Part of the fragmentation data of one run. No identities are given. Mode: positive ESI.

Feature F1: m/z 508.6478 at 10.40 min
- 10–50 %: 172.1152 173.0771 254.2804 284.2912 286.3173 340.3679 354.3735 433.3266 439.1699 471.8149 506.5725
- > 50 %: 256.2621 270.3120 306.8877

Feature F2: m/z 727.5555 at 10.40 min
- 10–50 %: 200.9462 265.9579 270.9787 287.1280 322.8706 388.8452 408.9392 430.9027 496.3316 524.8237 704.4799 725.4486 727.5453
- > 50 %: 226.9512

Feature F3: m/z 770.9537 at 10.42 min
- ≤ 10 %: 363.9289 431.9072 766.5410
- 10–50 %: 158.9632 219.0504 302.3039 362.9274 430.9140 498.9001 566.8774 634.8805 768.4723 768.5090
- > 50 %: 226.9530

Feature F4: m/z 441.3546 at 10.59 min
- 10–50 %: 199.9772
- > 50 %: 127.1508 158.9702 190.7911 226.9493 250.1095 306.8919 308.9024 315.1023 376.0152 438.2395 438.5031 439.2815 439.3294

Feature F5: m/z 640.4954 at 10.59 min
- > 50 %: 107.0723 162.0166 243.9411 254.1695 282.3101 331.1827 371.1539 394.8745 432.9191 501.9197 637.4524 637.9723 638.3400 638.4204

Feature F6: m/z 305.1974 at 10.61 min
- 10–50 %: 133.9115 158.9668 259.0787 289.9238 303.1908
- > 50 %: 303.1071

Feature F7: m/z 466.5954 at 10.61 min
- 10–50 %: 129.9848 141.1257 191.0856 226.9528 265.9675 272.1466 315.1276 428.2936 430.9037 432.4085 464.2953 464.7912
- > 50 %: 463.2859 463.7791

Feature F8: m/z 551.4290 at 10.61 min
- 10–50 %: 107.9659 145.9651 158.9668 201.1019 226.9485 271.1530 490.3575 528.9921 536.4615 541.3514 549.5862
- > 50 %: 493.5543 508.5443 509.5475

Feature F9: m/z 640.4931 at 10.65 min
- 10–50 %: 136.1103 213.1134 243.9326 347.2451 469.9449 525.3285
- > 50 %: 226.1071 226.9519 261.1360 283.2654 569.3304 570.3190 637.2863 638.6332

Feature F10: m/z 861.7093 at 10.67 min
- ≤ 10 %: 200.1043 409.2823 439.2794 498.9051 539.1963 728.7780 796.8162 859.4772
- 10–50 %: 442.3021 443.3039 522.5950 523.6053
- > 50 %: 441.2969 859.5370

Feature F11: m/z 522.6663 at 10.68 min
- 10–50 %: 185.8951 270.3159 271.3172 318.8685 379.3838 441.2844 450.4128 485.3162 488.8381 519.4293 519.6016 520.3499
- > 50 %: 184.8860 520.5839

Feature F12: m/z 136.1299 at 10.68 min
- 10–50 %: 47.9832 82.0201 106.0672 107.0745 108.0672 108.0837 114.0747 120.0804 120.9133 122.0845
- > 50 %: 121.0880

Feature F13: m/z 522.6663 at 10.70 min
- 10–50 %: 165.0753 173.0773 182.8932 251.9444 320.8640 320.9004 335.7248 357.2076 442.3102 478.5449 502.4908 520.3182
- > 50 %: 270.3131 520.5758

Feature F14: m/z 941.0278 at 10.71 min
- ≤ 10 %: 133.0905 158.9614 265.9625 362.9305 430.9169 524.8533 634.8683 670.8639 871.2946 902.8992
- 10–50 %: 226.9515 523.6011 524.6002
- > 50 %: 522.5970

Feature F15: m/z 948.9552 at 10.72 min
- ≤ 10 %: 200.9619 298.9610 336.9290 392.8804 439.1828 473.8514 634.8784 817.8066 946.6470
- 10–50 %: 158.9590 226.9529 442.2962 530.5260
- > 50 %: 441.2970

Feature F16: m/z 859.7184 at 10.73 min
- ≤ 10 %: 226.9521 354.3769 388.8661 443.3000 444.3052 563.3821
- 10–50 %: 442.2997
- > 50 %: 441.2963

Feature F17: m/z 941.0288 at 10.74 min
- ≤ 10 %: 181.1345 199.9826 325.0551 362.9286 430.9070 588.8871 600.4159 634.8788 702.8591 860.5138
- 10–50 %: 226.9503 524.6012
- > 50 %: 522.5961 523.6013

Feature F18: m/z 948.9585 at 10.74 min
- 10–50 %: 226.9509 362.9216 389.8488 440.3630 443.3062 469.9087 473.8723 530.5290 673.8966 809.8866 854.7740 879.3171
- > 50 %: 441.2968 442.3029

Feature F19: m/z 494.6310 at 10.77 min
- ≤ 10 %: 371.1571 389.1966 452.4740 453.8003
- 10–50 %: 129.9934 158.9645 184.8922 270.3076 283.7926 362.9251 386.1642 491.3129 492.5468
- > 50 %: 226.9496

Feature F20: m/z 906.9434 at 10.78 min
- 10–50 %: 294.9336 362.9267 430.9122 441.2901 494.5653 498.9000 520.2852 566.8776 702.8649 770.8514 903.5580 904.5574 904.6676
- > 50 %: 226.9504

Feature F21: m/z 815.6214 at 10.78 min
- 10–50 %: 128.9655 238.9487 270.9788 364.2928 399.2510 410.0338 450.3439 460.3771 528.8117 697.8454 774.8975
- > 50 %: 226.9529 472.9040 812.6573

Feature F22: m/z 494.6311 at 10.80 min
- ≤ 10 %: 117.8951 298.2553 364.8513
- 10–50 %: 242.2821 294.9390 348.3643 362.9226 430.9169 472.3831 491.2937 492.2995 492.5453 492.8114
- > 50 %: 226.9505

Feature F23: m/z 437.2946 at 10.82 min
- 10–50 %: 185.8865 228.2595 230.1181 270.8964 300.9575 301.1455 321.9091 418.3719
- > 50 %: 129.9861 184.8938 252.8752 282.3531 406.2191 435.2127

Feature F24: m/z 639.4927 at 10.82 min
- 10–50 %: 158.9611 201.1265 229.0418 243.1811 283.2632 378.9062 387.2872 556.8571 557.2704 569.3083 570.3121 617.4186 637.5071
- > 50 %: 226.9513

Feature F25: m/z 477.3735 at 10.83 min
- 10–50 %: 133.0856 157.1575 158.9662 196.9969 256.3008 256.7482 307.9723 474.2749 475.0965 475.7884
- > 50 %: 242.2821 441.2925 474.3442 475.4694

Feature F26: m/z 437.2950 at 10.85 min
- 10–50 %: 242.2851 286.1404 300.9692 351.1588 435.1419
- > 50 %: 175.9525 180.0620 184.8921 252.8794 320.8640 321.8697 325.8444 369.1548 435.2872

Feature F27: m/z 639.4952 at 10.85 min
- 10–50 %: 603.9014 620.7304
- > 50 %: 107.0803 141.0542 162.0491 226.9538 310.9755 430.9224 433.7484 555.2099 572.9835 609.9062 637.3400 637.4009

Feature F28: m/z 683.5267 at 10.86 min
- 10–50 %: 147.0024 197.9755 230.9307 267.1562 285.0072 437.2613
- > 50 %: 226.9509 288.0757 378.9021 430.9131 467.6592 609.3953 615.0276 663.4488

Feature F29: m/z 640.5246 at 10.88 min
- 10–50 %: 195.1466 205.1675 218.1200 283.2699 306.8903 323.1665 362.9431 469.7954 638.7300
- > 50 %: 197.9725 226.9505 430.9130 569.3072 571.3368

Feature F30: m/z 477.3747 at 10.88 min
- 10–50 %: 141.1274 243.2801 309.1848 406.2104 474.2005 475.1456 475.4206
- > 50 %: 270.3167 270.9713 284.3019 412.1432 441.2952 474.4691 475.4605

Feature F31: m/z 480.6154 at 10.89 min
- ≤ 10 %: 228.2712 309.1044 315.1508 371.8509 404.1599 445.2737 478.2234 478.3239
- 10–50 %: 158.9660 226.9520 442.3023 443.3027 477.3094
- > 50 %: 441.2971

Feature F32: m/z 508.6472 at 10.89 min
- 10–50 %: 142.0579 155.0739 239.0807 270.3118 271.1582 380.7516 393.2108 442.2683 442.3077 459.2971 506.5650
- > 50 %: 256.2621 284.2938 441.2950

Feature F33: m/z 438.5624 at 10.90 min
- 10–50 %: 226.9535
- > 50 %: 108.0853 165.0108 172.0704 214.2562 300.9622 315.1597 339.1595 371.1575 371.8279 414.2709 433.9221 436.3647 436.8326

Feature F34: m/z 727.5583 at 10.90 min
- 10–50 %: 252.8746 259.0871 320.8609 416.9726 430.9169 522.8521 542.2983 551.3343 592.7982 657.3602 685.4305 686.4310
- > 50 %: 158.9610 226.9521

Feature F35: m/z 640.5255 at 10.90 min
- > 50 %: 157.1249 226.9483 228.9542 237.2444 266.9674 272.9797 283.2632 287.1644 301.2142 306.9009 401.9268 498.8957 570.3060 637.3582

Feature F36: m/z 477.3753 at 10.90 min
- 10–50 %: 116.0742 150.0456 195.1216 196.9911 228.2682 262.8318 270.9642 409.0750 475.3128 475.4645
- > 50 %: 242.2833 459.2763 474.4588 475.3437

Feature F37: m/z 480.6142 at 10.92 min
- ≤ 10 %: 158.9612 165.0162 284.2958 293.1709 315.1548 354.2271 441.2318 443.3141 450.7369 478.7881
- 10–50 %: 477.3050 478.2299
- > 50 %: 441.2985 442.3008

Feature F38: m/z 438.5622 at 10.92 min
- 10–50 %: 115.0754 202.7638 217.1049 226.9417 298.8641 300.9592 330.1186 397.3015 436.4923
- > 50 %: 139.0153 189.0140 273.0196 305.1679 436.2222

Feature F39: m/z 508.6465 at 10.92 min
- 10–50 %: 171.1453 256.3023 257.2651 272.3362 306.1419 435.2295 441.4116 442.3018 490.5453 492.8264 505.8093
- > 50 %: 256.2617 284.2947 441.2969

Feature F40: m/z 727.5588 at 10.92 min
- 10–50 %: 242.9269 265.9641 294.9410 354.9840 419.3047 481.9019 522.8439 591.5215
- > 50 %: 226.9461 320.8605 592.8134 657.3691 685.4413 686.4379

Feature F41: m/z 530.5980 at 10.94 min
- 10–50 %: 158.9616 166.0915 227.9501 247.0974 291.2322 294.9374 325.9275 362.9246 371.1996 455.3143 527.5728 528.4387 528.7892
- > 50 %: 226.9533

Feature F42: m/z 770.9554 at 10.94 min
- 10–50 %: 134.9978 158.9634 227.9540 243.9484 263.1227 362.9265 371.1689 411.2842 430.9191 498.8986 566.8933 634.8716 767.5340
- > 50 %: 226.9519

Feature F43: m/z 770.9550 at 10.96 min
- 10–50 %: 158.9652 307.1418 362.9157 431.2078 475.2286 495.9541 498.9027 566.8901 634.8734 702.3990 702.8589 767.5314
- > 50 %: 226.9502 430.9094

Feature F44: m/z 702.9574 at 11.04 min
- 10–50 %: 158.9632 265.9595 271.0824 296.8973 362.9272 431.9184 432.9171 437.2489 498.9016 566.8851 693.6045 701.3981
- > 50 %: 226.9504 430.9153

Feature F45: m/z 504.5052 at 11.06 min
- 10–50 %: 174.1127 211.9987 228.1124 249.1661 391.8177 447.4523 501.5354
- > 50 %: 199.0917 256.2649 320.8643 347.1587 404.3488 437.2400 485.3766

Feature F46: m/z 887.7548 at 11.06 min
- ≤ 10 %: 814.7811
- 10–50 %: 158.9626 226.9510 265.9623 401.9477 430.9147 438.4987 441.2929 455.4088 456.3136 457.3189 666.8182 886.1693
- > 50 %: 455.3104

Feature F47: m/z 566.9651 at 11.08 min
- 10–50 %: 121.1079 122.0975 158.9640 294.9384 295.9578 324.1197 430.9167 443.3455 522.5532 524.8299 527.4315 548.5576
- > 50 %: 226.9523 362.9266

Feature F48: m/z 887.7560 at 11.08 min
- ≤ 10 %: 135.0141 358.3363 861.5945 884.5792
- 10–50 %: 226.9529 315.1599 430.9173 438.5048 439.5084 456.3179 457.3151 861.2908 884.7983
- > 50 %: 455.3106

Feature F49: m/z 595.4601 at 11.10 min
- 10–50 %: 171.0673 253.8807 293.9825 320.1447 490.8454 507.1441 525.2888 550.6022 562.3791 593.3689
- > 50 %: 158.9630 184.8869 226.9517 252.8750

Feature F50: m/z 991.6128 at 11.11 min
- 10–50 %: 158.9634 228.9625 294.9385 362.9246 430.9161 542.7351 702.8580 716.8945 787.8572 838.8453 855.7518 855.8296 936.4412
- > 50 %: 226.9503

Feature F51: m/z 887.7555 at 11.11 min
- ≤ 10 %: 243.9422 252.1526 265.9643 294.9317 537.9042 641.4351
- 10–50 %: 226.9533 362.9262 430.9139 438.5014 455.2675 456.3143 885.3224
- > 50 %: 455.3142

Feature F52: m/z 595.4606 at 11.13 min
- 10–50 %: 283.2816 320.8604 459.9077 526.2879 555.4446 593.4538
- > 50 %: 184.8886 226.9517 362.9255 388.8547 525.2883 558.5629 592.8842 593.3256

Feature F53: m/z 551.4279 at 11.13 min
- 10–50 %: 245.0620 265.9603 323.2562 469.2061 483.2655 549.5703
- > 50 %: 129.9934 203.1124 226.9526 481.2617 482.2654 508.5462 509.5441 549.2966

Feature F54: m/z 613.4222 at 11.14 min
- > 50 %: 123.0976 158.9637 284.2621 318.2390 327.2325 391.1579 406.9493 544.4279 547.4685 566.9128 576.3848 610.4059 611.3324 611.3961

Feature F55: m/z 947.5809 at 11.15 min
- 10–50 %: 158.9644 265.9631 294.9349 336.9247 430.9099 438.5023 439.5080 441.2961 447.9025 455.3036 455.3333 652.5134 947.5765
- > 50 %: 226.9506

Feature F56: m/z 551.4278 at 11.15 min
- 10–50 %: 265.9641 283.9738 450.2469 482.2711 491.9081 503.2434 509.5416 510.5495 549.0248 549.3583
- > 50 %: 122.0982 282.3131 481.2676 508.5441

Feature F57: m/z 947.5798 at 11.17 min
- 10–50 %: 158.9621 174.9435 265.9580 280.1513 362.9257 371.2346 447.9075 455.3043 469.9180 673.8944 744.8361 770.8555
- > 50 %: 226.9519 438.5049

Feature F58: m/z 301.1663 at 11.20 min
- > 50 %: 154.0847 184.8931 216.2001 240.9031 246.1944 253.8332 299.1830 299.2152 299.3393

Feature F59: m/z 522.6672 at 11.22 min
- 10–50 %: 108.0835 226.9546 254.2879 268.2997 320.8622 347.1622 388.8515 516.3488 519.5650 520.8173
- > 50 %: 270.3147 455.3141 506.4646 520.5798

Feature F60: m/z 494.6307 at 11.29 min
- ≤ 10 %: 221.9819 242.2891 270.2787 289.1788 421.1209 492.8192
- 10–50 %: 158.9637 294.9337 362.9315 456.3183 492.3020 492.5501
- > 50 %: 226.9528 455.3129

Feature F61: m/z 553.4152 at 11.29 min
- ≤ 10 %: 252.8867 281.9295 442.2221 465.2498 509.5559 550.3452 551.8359
- 10–50 %: 441.2196 508.5458 550.6270 551.6306
- > 50 %: 497.2817 498.2790 551.3538

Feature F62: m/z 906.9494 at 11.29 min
- 10–50 %: 158.9629 216.9296 265.9668 294.9378 362.9275 401.9375 430.9130 455.3137 498.9027 531.9432 702.8720 903.5663 904.5746
- > 50 %: 226.9510

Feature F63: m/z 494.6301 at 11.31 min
- 10–50 %: 242.2839 256.2674 270.2822 270.3104 357.9070 362.9154 429.1656 456.3220 463.9197 491.3152 492.3070 492.5497
- > 50 %: 226.9516 455.3135

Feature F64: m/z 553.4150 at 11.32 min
- ≤ 10 %: 136.1099 464.4555 482.2693 492.5472 497.4405 508.5425 551.4977
- 10–50 %: 226.9518 498.2802 499.2766 550.6284 551.6296
- > 50 %: 497.2778 551.3550

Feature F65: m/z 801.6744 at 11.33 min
- 10–50 %: 123.0492 145.0718 227.9491 296.3448 318.2110 362.9346 693.8259 799.4797 799.5327
- > 50 %: 226.9530 430.9134 498.9002 566.8990 634.8677

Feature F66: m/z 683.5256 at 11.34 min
- 10–50 %: 151.1206 158.9766 189.0801 256.9594 346.0146 448.8937 488.8336 488.8844 679.3481
- > 50 %: 158.9591 226.9518 320.8671 613.3384 614.3537

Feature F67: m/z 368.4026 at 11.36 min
- ≤ 10 %: 222.7560 312.3211 313.1381
- 10–50 %: 116.9961 163.1609 252.8769 273.1450 283.3199 298.3179 308.3284 309.3456 327.3399
- > 50 %: 282.3140 326.3411

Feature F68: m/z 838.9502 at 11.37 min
- ≤ 10 %: 431.9363 770.8511
- 10–50 %: 158.9626 227.9494 421.3246 430.9103 438.5019 498.8973 566.8849 634.8744 702.8616 771.4928 835.5817
- > 50 %: 226.9510

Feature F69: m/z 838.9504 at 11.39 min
- ≤ 10 %: 388.8502 444.3091
- 10–50 %: 158.9649 228.9515 252.8733 362.9283 430.9119 498.9011 566.8840 567.9012 634.8688 702.8624 771.4844
- > 50 %: 226.9516

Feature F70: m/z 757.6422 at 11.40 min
- 10–50 %: 94.0627 158.9635 228.2144 296.0157 336.9210 362.9156 504.2709 539.8367 755.7255
- > 50 %: 226.9522 498.8904 624.8405 753.5937 755.4569

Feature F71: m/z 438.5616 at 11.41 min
- > 50 %: 139.0715 149.0239 188.9948 214.2527 243.9420 275.8279 291.2015 371.1626 375.8603 379.1231 383.1671 398.2260 406.2031 417.1682

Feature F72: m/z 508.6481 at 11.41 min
- 10–50 %: 269.3039 270.3183 506.4603
- > 50 %: 226.9537 254.2815 256.2557 256.2964 257.3002 284.3427 441.2980 469.3293 470.3295 506.3386 506.5568

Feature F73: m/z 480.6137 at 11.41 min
- 10–50 %: 149.0214 212.2304 213.0109 229.2798 242.2833 254.0866 371.8897 408.1223 424.2205 442.3012 447.3540 477.3099 478.2489
- > 50 %: 441.2951

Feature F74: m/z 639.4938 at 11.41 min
- > 50 %: 122.0941 226.9539 265.9563 282.3177 283.2533 311.3005 362.9252 431.9189 469.9194 472.9239 569.3138 636.4451 636.4914 637.4007

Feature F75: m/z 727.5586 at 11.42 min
- 10–50 %: 158.9587 226.9527 252.8778 270.9849 320.8567 337.1438 352.9034 367.1773 378.9256 592.8026 725.4100 725.5483
- > 50 %: 685.4329 686.4455

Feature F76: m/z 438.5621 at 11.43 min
- > 50 %: 166.0967 186.2193 197.9814 214.2597 242.9239 268.3026 270.3087 270.9884 293.1608 301.1009 322.8669 406.2074 436.2224 436.5258

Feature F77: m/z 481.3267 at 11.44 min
- 10–50 %: 167.0315 242.9239 256.3016 305.1750 314.1032 314.9749 327.9027 330.3863 442.3013 443.2984 478.3183 479.2282 479.2625
- > 50 %: 441.2946

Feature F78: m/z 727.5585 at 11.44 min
- 10–50 %: 192.1373 226.9549 265.9701 311.2568 467.8191 524.8273 528.8717 606.8888 658.3619 675.5973 724.4881 725.5436 725.6605
- > 50 %: 685.4324

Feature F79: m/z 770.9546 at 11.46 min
- 10–50 %: 108.0784 197.9740 265.9639 294.9338 362.9256 401.9322 430.9143 566.8836 634.8812 702.8600 732.4103
- > 50 %: 158.9635 226.9516 498.8988

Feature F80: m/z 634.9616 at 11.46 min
- ≤ 10 %: 70.9375 177.1030 503.3907 570.3150
- 10–50 %: 158.9636 294.9461 362.9245 363.9302 430.9151 498.9081 566.8954 569.3145 633.4014
- > 50 %: 226.9498

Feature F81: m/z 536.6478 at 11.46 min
- 10–50 %: 157.0431 184.8926 197.9770 226.9514 242.2517 284.2997 285.2936 294.9355 352.8696 490.3259 495.5364 534.3269
- > 50 %: 265.9611 494.5315

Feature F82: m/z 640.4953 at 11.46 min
- 10–50 %: 170.0903 257.0454 375.2094 440.1507
- > 50 %: 226.9533 232.9860 283.2642 287.1215 362.9201 504.9380 557.2481 569.3135 637.3818 638.5816

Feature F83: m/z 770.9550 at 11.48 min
- 10–50 %: 158.9643 294.9375 362.9268 430.9128 469.9227 498.9025 566.8919 636.8905 699.9451 722.2565 732.4041 767.5368
- > 50 %: 226.9511 634.8768

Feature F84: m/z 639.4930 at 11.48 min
- > 50 %: 219.1268 226.9487 262.1393 265.9627 302.9925 311.2884 336.9286 500.8857 507.8972 511.4190 553.2995 569.3158 572.4511 575.4686

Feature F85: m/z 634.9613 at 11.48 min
- 10–50 %: 90.9814 259.0076 265.9604 301.1354 363.9352 432.9218 498.8967 632.5162 633.3618 633.4318
- > 50 %: 158.9638 226.9492 362.9256 430.9131

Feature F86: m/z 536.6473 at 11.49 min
- 10–50 %: 129.9890 173.0719 258.2620 284.2959 330.8820 401.9368 469.3245 500.3158 534.3380 534.5588
- > 50 %: 226.9510 265.9611 494.5271 495.5413

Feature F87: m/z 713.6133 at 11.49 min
- 10–50 %: 185.1305 227.9627 260.0975 298.9193 314.9820 362.9264 371.1920 388.8516 416.8841 464.2496 651.6857 711.4874
- > 50 %: 226.9487 711.4289

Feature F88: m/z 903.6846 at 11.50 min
- 10–50 %: 158.9628 294.9354 362.9262 430.9131 515.2384 516.2424 547.2669 576.2697 577.2683 662.3021 663.3099
- > 50 %: 226.9516 575.2657 661.2983

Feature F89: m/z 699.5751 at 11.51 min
- 10–50 %: 158.9637 265.9619 286.3122 294.9360 301.2283 362.9279 363.9207 498.9063 515.3713 696.6511 697.4136 697.4518
- > 50 %: 226.9501 430.9118

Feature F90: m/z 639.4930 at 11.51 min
- 10–50 %: 148.1168 252.8732 617.9032 637.8513
- > 50 %: 158.9599 226.9492 227.9589 265.9614 283.2592 359.8856 362.9193 401.9312 569.3109 597.3234

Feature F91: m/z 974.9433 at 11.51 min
- 10–50 %: 195.0913 197.9812 294.9395 362.9258 430.9114 566.8766 634.8613 702.8570 702.9074 770.8595 838.8438 971.5933 971.7670
- > 50 %: 226.9491

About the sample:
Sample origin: Cyanobacteria
Mass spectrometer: maXis
Preparation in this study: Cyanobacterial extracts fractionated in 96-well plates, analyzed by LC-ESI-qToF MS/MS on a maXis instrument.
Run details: method: LC-ESI-qToF MS/MS, maXis
Study: Cyanobacteria
